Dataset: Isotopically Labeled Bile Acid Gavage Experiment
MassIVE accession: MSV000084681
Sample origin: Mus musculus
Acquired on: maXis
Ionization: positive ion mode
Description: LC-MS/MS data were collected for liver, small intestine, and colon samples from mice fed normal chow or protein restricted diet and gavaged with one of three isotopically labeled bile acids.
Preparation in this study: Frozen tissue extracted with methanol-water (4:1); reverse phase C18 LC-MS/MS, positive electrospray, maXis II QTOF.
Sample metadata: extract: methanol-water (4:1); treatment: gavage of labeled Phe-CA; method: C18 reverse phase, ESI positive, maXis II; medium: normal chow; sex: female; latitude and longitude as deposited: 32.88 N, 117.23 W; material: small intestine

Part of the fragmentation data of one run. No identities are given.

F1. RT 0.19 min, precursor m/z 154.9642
82.0522 12
83.0589 42
93.0445 35
95.0605 11
110.0705 100
111.0743 4
112.0035 4

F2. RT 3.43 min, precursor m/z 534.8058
86.0956 68
115.0846 20
155.0785 21
171.1116 37
175.1168 79
270.1075 100
271.1087 23
272.1269 20
304.1602 21
341.1831 52
369.1755 47
393.2106 79
393.7126 40
516.3130 46

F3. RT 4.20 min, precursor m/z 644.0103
175.1159 4
494.3379 2
547.3849 100
548.3893 34
549.3978 6
565.3950 37
566.3996 13
644.0092 7

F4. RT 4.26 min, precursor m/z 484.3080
233.1424 5
234.1467 5
484.3072 100

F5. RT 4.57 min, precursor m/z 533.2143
142.9368 100
144.9330 5
413.2667 11
414.2697 5
417.2386 7
418.2338 2
429.2362 2
435.2526 3
533.2159 20

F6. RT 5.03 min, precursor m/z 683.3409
507.3080 100
508.3115 28
509.3145 4
525.3231 5
665.3320 3
683.3362 54

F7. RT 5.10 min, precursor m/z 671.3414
90.9756 5
493.2888 16
494.3074 6
495.3071 100
496.3109 56
497.3128 6
669.3237 12
671.3420 85

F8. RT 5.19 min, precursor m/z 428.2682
107.0853 4
145.1004 6
147.1177 5
199.1474 4
213.1651 6
245.1529 5
247.1667 7
261.1854 5
337.2508 6
355.2632 100
356.2652 32
357.2675 5
373.2743 13
411.2205 9

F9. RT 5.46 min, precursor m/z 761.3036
184.0712 30
299.1393 100
300.1414 13
301.1474 3
475.1719 36
476.1760 10
477.1725 3

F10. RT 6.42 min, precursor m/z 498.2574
86.0960 3
104.1064 21
124.9989 4
184.0722 100
185.0755 7
258.1092 3
313.2736 5
478.3284 6
496.3389 19

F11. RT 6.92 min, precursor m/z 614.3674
122.0613 14
140.0695 15
158.0794 24
159.0825 6
176.0912 20
220.0360 16
294.0724 18
341.3050 100
342.3128 20
343.3094 6
487.2812 9
542.3198 15
560.3369 19
561.3438 7

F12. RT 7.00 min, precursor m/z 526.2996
98.9820 3
124.9362 8
155.0093 6
167.9784 21
173.0201 7
184.0724 35
185.9888 5
341.3044 68
342.3088 12
354.2991 8
465.2353 100
466.2404 23
467.2365 4
483.2440 7
